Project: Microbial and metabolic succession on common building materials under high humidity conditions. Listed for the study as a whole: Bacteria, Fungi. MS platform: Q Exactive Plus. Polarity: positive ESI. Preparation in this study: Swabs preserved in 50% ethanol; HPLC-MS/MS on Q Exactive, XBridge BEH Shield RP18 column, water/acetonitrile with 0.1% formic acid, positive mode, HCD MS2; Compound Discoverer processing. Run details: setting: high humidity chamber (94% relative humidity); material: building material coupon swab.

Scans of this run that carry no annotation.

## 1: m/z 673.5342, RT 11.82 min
75.0266;100, 117.0730;43, 93.0369;27, 304.2294;24, 328.2646;11, 286.2193;11, 360.2375;8, 72.9192;3, 643.9200;3, 305.2355;2, 313.3198;2, 354.6887;2, 203.0795;2, 228.7558;2

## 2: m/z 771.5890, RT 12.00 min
360.2366;100, 149.0446;27, 75.0265;19, 167.0547;15, 361.2396;10, 304.2281;9, 286.2181;8, 117.0732;7, 328.2647;7, 93.0368;5

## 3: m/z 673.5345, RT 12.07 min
75.0266;100, 117.0730;38, 304.2296;25, 93.0371;24, 286.2197;11, 328.2653;11, 660.5710;2, 149.0448;2, 295.0392;2, 471.5628;2

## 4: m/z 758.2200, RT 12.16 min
299.0605;100, 149.0444;57, 359.0267;55, 281.0499;49, 73.0473;48, 239.0942;34, 167.0552;33, 221.0839;30, 344.9753;30, 225.0424;29, 91.0578;19, 355.0674;19, 415.0361;17, 341.0164;17

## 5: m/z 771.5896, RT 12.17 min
360.2366;100, 149.0445;31, 75.0266;17, 167.0548;15, 361.2372;11, 304.2291;9, 328.2655;8, 117.0727;6, 286.2181;6, 93.0369;5

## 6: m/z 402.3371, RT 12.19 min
360.2371;100, 149.0443;68, 167.0553;37, 361.2395;19, 95.0858;9, 109.1016;5, 240.1650;4, 72.9174;4, 57.9817;3, 64.9117;3

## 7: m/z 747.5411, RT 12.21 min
75.0266;100, 117.0729;42, 304.2296;27, 93.0369;26, 286.2178;14, 328.2654;14, 360.2380;9, 305.2334;3, 223.0628;2, 527.4230;2

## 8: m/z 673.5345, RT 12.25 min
75.0266;100, 117.0731;37, 93.0370;25, 304.2298;24, 286.2198;15, 328.2642;12, 360.2359;3, 305.2318;3

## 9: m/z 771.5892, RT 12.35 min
360.2364;100, 149.0446;33, 167.0550;18, 75.0265;14, 361.2385;12, 304.2288;9, 328.2634;8, 286.2192;6, 117.0730;6, 93.0369;4

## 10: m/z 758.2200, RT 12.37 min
299.0610;100, 149.0446;56, 359.0266;49, 281.0504;48, 73.0474;46, 167.0550;28, 225.0425;25, 239.0944;24, 221.0840;24, 344.9747;23, 91.0577;20, 341.0159;18, 285.0095;16, 355.0690;15

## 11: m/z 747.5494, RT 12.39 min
75.0266;100, 117.0730;38, 93.0369;24, 304.2300;21, 328.2650;11, 360.2359;11, 286.2192;10, 573.0319;3, 90.0237;3, 455.7525;3, 223.0635;3, 490.6819;3, 172.0822;2, 116.0522;2

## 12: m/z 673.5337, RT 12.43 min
75.0266;100, 117.0730;44, 93.0369;32, 304.2291;24, 286.2188;15, 328.2626;12, 360.2379;3

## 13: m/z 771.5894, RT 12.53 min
360.2375;100, 149.0446;34, 167.0552;18, 75.0266;14, 304.2313;10, 361.2409;10, 286.2198;10, 328.2668;9, 93.0372;3, 117.0732;3, 634.6346;2

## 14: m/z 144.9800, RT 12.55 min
103.9557;100, 121.9660;64, 62.9297;21, 131.9614;4, 144.9824;3, 100.1126;3, 115.1262;3, 72.9194;2, 90.0062;2

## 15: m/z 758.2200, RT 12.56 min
299.0612;100, 149.0448;51, 73.0474;48, 359.0268;48, 281.0508;46, 239.0942;27, 221.0841;24, 167.0553;24, 225.0424;24, 344.9747;24, 341.0172;21, 285.0088;19, 91.0578;19, 355.0683;16

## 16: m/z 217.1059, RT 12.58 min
217.1047;100, 155.0705;48, 173.0811;42, 111.0440;10, 154.8387;7

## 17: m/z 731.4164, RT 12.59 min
75.0266;100, 360.2374;66, 223.0634;46, 117.0729;43, 93.0370;24, 304.2296;11, 328.2654;10, 361.2408;7, 225.0434;7, 149.0451;7, 329.1375;6, 676.0341;6, 257.0262;6, 225.2614;6

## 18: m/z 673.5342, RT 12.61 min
75.0266;100, 117.0730;41, 93.0370;30, 304.2298;24, 286.2189;11, 328.2664;11, 360.2379;2

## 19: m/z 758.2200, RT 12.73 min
299.0609;100, 149.0446;58, 359.0266;49, 73.0474;41, 281.0503;39, 221.0837;29, 167.0551;28, 239.0943;27, 344.9750;24, 225.0421;24, 341.0168;19, 91.0577;18, 285.0088;15, 415.0359;14

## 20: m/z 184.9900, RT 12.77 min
167.0995;100, 143.0633;58, 75.0266;20, 69.0453;19, 93.0371;7, 169.0787;7, 168.1008;3

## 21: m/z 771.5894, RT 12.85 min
360.2370;100, 149.0447;29, 328.2641;17, 167.0555;15, 361.2396;9, 75.0266;6, 304.2301;6, 286.2198;4, 653.9865;3, 570.8153;3, 186.2212;3, 209.9970;3, 476.6898;3, 374.6625;3

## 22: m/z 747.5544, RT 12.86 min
75.0266;100, 117.0728;53, 304.2297;31, 93.0371;28, 286.2197;17, 360.2381;16, 328.2685;8, 722.5613;6, 163.9737;4, 77.9733;3

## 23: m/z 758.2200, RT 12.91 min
299.0609;100, 149.0446;57, 359.0271;52, 281.0503;48, 73.0473;47, 167.0550;29, 239.0943;27, 225.0423;24, 221.0841;23, 344.9741;22, 341.0165;20, 285.0089;19, 91.0577;19, 355.0678;18

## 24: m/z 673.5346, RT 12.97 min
75.0266;100, 117.0730;43, 93.0370;29, 304.2292;25, 286.2183;12, 328.2661;10

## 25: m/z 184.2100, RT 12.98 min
167.0995;100, 143.0632;48, 75.0266;15, 69.0453;14, 169.0788;7, 93.0368;6

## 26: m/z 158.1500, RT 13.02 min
158.1534;100, 102.0916;19, 57.0506;4, 72.9192;4, 72.9278;4

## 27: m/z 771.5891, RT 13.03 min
360.2370;100, 149.0446;28, 167.0553;15, 361.2394;11, 328.2667;10, 286.2202;7, 75.0266;6, 304.2292;6

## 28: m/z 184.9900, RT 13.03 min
167.0995;100, 143.0633;53, 69.0453;19, 75.0266;19, 93.0370;8, 169.0788;7, 168.1010;3, 57.0703;3, 71.0858;3

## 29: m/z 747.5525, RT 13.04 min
75.0266;100, 117.0733;45, 304.2285;40, 93.0370;37, 360.2346;9, 286.2203;9, 328.2658;9, 632.6201;7, 601.2084;6, 364.4228;6, 612.5115;6, 358.8815;6, 72.9201;6, 211.1217;5

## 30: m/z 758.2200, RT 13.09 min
299.0609;100, 149.0446;55, 359.0267;51, 73.0473;46, 281.0503;42, 167.0547;28, 225.0422;28, 239.0944;24, 344.9740;21, 91.0577;21, 221.0840;21, 341.0163;20, 355.0677;15, 415.0368;15

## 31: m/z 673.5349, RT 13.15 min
75.0266;100, 117.0730;40, 93.0369;29, 304.2298;21, 328.2651;15, 286.2193;13, 360.2353;2

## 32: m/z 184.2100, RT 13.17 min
167.0995;100, 143.0632;61, 75.0266;21, 69.0453;19, 93.0369;8, 169.0787;7

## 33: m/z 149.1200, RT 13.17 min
73.0653;100, 121.0282;79, 59.0497;44, 72.9191;10, 136.0805;8, 77.9974;7, 78.9149;7, 53.0202;6

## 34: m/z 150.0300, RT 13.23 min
150.0264;100, 73.0653;42, 59.0497;28, 93.0702;9, 122.0317;8

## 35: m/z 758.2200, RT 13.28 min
299.0608;100, 149.0446;57, 359.0265;48, 73.0473;45, 281.0500;44, 239.0944;29, 221.0836;28, 167.0551;27, 225.0422;22, 341.0164;21, 344.9749;18, 91.0576;18, 355.0687;17, 415.0333;14

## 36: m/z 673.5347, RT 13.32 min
75.0266;100, 117.0732;40, 93.0370;25, 304.2296;23, 286.2187;13, 328.2645;11

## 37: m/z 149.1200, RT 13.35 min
73.0653;100, 121.0284;72, 59.0499;53, 59.0522;7, 111.0441;6, 87.0445;5, 70.1036;4, 78.8784;4

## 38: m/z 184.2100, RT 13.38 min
167.0995;100, 143.0631;65, 75.0266;24, 69.0453;21, 93.0369;12, 169.0787;8, 69.0702;4, 97.1013;3

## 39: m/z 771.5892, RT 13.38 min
360.2366;100, 149.0445;33, 167.0546;16, 361.2364;11, 328.2647;10, 304.2300;9, 75.0266;6, 286.2205;3

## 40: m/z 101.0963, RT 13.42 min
59.0611;100, 89.7437;13, 59.7933;11, 51.8753;10, 63.9508;9, 52.5092;9, 64.2204;8

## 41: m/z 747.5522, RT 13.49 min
75.0266;100, 117.0731;58, 93.0369;27, 360.2387;26, 304.2306;16, 328.2646;14, 286.2211;9, 533.1500;8, 623.0514;8, 283.1368;8, 666.2212;8, 381.7783;8, 316.8079;7, 562.6544;7

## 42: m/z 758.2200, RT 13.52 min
299.0610;100, 149.0446;56, 359.0269;50, 73.0474;43, 281.0503;39, 239.0945;27, 167.0550;27, 221.0838;27, 225.0423;23, 344.9748;21, 91.0576;19, 341.0163;15, 355.0680;13, 415.0353;12

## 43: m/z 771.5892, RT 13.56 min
360.2368;100, 149.0447;30, 167.0550;14, 361.2383;12, 328.2649;10, 304.2303;6, 286.2194;6, 75.0265;4

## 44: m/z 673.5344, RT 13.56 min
75.0266;100, 117.0730;44, 93.0369;26, 304.2291;24, 286.2185;15, 328.2655;11, 360.2387;5

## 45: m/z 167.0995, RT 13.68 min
167.0994;100, 149.0231;31, 73.0656;10, 151.0962;8, 111.0205;8, 161.1890;7, 130.0204;6, 163.1716;6, 90.0249;6

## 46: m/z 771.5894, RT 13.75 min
360.2368;100, 149.0446;31, 167.0551;15, 361.2387;12, 328.2653;10, 286.2186;8, 75.0267;6, 304.2281;6, 117.0732;3

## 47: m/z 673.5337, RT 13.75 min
75.0266;100, 117.0729;43, 93.0369;34, 304.2296;30, 286.2191;13, 328.2632;10, 360.2394;2

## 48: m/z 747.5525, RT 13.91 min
75.0265;100, 117.0729;33, 93.0370;28, 304.2289;20, 360.2366;17, 328.2639;16, 286.2180;12, 149.0447;4, 256.7360;3, 738.6494;3, 584.8146;3, 223.0631;3, 116.1216;2, 176.2188;2

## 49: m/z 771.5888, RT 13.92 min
360.2365;100, 149.0444;32, 167.0550;17, 361.2394;11, 328.2648;10, 304.2290;6, 286.2186;6, 75.0267;4, 117.0728;2

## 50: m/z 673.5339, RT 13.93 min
75.0266;100, 117.0730;43, 93.0369;29, 304.2294;23, 286.2187;16, 328.2654;13, 360.2378;7, 305.2315;3

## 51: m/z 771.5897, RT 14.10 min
360.2371;100, 149.0446;29, 167.0551;13, 328.2649;12, 361.2390;5, 304.2286;5, 75.0265;4, 334.2857;3, 485.6753;3, 462.7518;3, 286.2187;3, 714.7806;3, 677.6883;3, 299.9281;3

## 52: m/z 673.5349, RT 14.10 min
75.0266;100, 117.0732;37, 93.0370;25, 304.2301;18, 286.2198;8, 328.2645;8, 305.2327;3, 542.4662;2, 482.8208;2

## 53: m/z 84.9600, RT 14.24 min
67.0545;100, 67.0174;95, 59.0504;80

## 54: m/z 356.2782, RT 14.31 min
249.1845;100, 161.0955;76, 198.0340;35, 176.1192;34, 177.0909;18, 118.0777;12, 190.9988;8, 291.8929;8, 205.9866;7, 56.9948;5

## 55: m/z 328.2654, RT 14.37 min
264.8722;100, 75.0266;74, 236.8773;62, 246.8616;55, 208.8825;45, 98.9844;40, 93.0369;27, 282.8827;24, 254.8877;24, 218.8666;22, 226.8930;18, 117.0729;16, 304.2298;15, 190.8719;10

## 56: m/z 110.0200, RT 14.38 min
87.0044;100, 72.9376;17, 88.0046;14, 96.0096;12, 77.9992;10, 97.0097;8, 90.9480;7, 69.0704;4

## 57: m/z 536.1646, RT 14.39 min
299.0612;100, 281.0503;49, 149.0444;46, 344.9755;13, 73.0472;13, 167.0558;12, 221.0843;7, 223.0618;7, 300.0630;7, 473.7041;7, 83.0592;5, 87.0961;5, 64.0741;5

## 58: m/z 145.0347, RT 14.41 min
122.0191;100, 103.9557;33, 104.0089;28, 121.9660;24, 126.9719;11, 62.9296;8, 85.9459;6, 78.9976;5, 81.0703;5, 100.1124;4, 131.9618;2

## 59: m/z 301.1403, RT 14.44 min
236.8773;100, 206.8870;70, 254.8871;44, 224.8976;39, 208.8826;39, 218.8672;29, 237.9069;27, 226.8919;19, 219.8970;14, 188.8771;14, 255.8824;12, 113.9635;12, 301.1395;11, 171.9803;4

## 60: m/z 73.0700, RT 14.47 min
56.0501;100

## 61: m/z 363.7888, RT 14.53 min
201.8640;100, 149.0231;74, 279.0301;59, 219.8737;17, 264.0093;13, 264.8713;12, 88.0759;12, 221.8757;11, 177.0540;11, 359.1528;10, 236.8763;10, 323.0877;9, 321.6878;8, 76.9342;7

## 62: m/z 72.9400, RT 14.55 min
56.0500;100, 55.0548;55, 72.9376;52, 60.2727;41

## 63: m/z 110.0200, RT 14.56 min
87.0044;100, 72.9376;21, 96.0095;16, 88.0045;8, 90.9481;8, 77.9992;6, 97.0097;5, 69.0705;4

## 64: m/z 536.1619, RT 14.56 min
299.0599;100, 149.0445;48, 281.0503;34, 344.9751;21, 167.0555;12, 73.0472;11, 91.0579;10, 223.0632;9, 300.0612;7, 359.0262;7, 318.9700;7, 80.1148;6, 108.8696;5, 90.8912;4

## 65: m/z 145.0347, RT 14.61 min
122.0191;100, 104.0088;30, 103.9558;26, 126.9718;18, 121.9661;18, 85.9458;11, 62.9296;5, 67.9354;5, 126.9553;4, 78.9973;4, 100.1124;2, 81.0702;2

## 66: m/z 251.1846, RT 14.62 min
149.0231;100, 59.0499;42, 194.9407;31, 101.0599;10, 212.9518;9, 228.9222;9, 177.0546;9, 113.9639;5, 130.9664;5, 120.0570;4, 98.9845;4, 150.0269;4, 81.0701;3, 205.0158;3

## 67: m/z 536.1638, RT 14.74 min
299.0605;100, 281.0506;54, 149.0444;44, 344.9766;30, 73.0473;18, 300.0614;11, 455.7484;8, 415.0361;7, 223.0649;7, 359.0267;6, 221.0840;6, 326.9667;5, 408.5027;5, 128.8445;5

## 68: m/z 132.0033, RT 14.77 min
72.9377;100, 113.9637;74, 88.0046;31, 115.9641;27, 90.9480;25, 97.0098;18, 89.0023;13, 117.9596;11, 98.0074;7, 73.0654;6, 60.0451;4, 105.0701;2, 91.0547;2

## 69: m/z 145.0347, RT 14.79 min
122.0192;100, 104.0089;25, 103.9558;16, 126.9720;12, 121.9661;11, 78.9977;5, 85.9459;5, 81.0702;5, 97.0079;4, 62.9296;3, 126.9556;3, 100.1122;3

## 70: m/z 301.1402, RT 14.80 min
236.8772;100, 206.8870;59, 254.8871;50, 208.8822;42, 224.8971;37, 218.8663;36, 301.1391;30, 226.8928;24, 237.9083;23, 219.8974;10, 188.8773;8, 237.8810;6, 255.8879;5, 189.0082;5

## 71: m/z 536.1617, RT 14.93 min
299.0609;100, 281.0492;43, 149.0446;35, 167.0554;24, 344.9752;23, 73.0474;20, 300.0630;16, 415.0361;8, 251.0051;5, 258.0453;5, 316.9582;5

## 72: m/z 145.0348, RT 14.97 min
122.0191;100, 104.0088;27, 126.9719;17, 103.9558;14, 121.9660;10, 85.9457;8, 81.0702;7, 78.9974;5, 126.9559;5, 127.1118;3, 97.0078;3, 67.9353;2
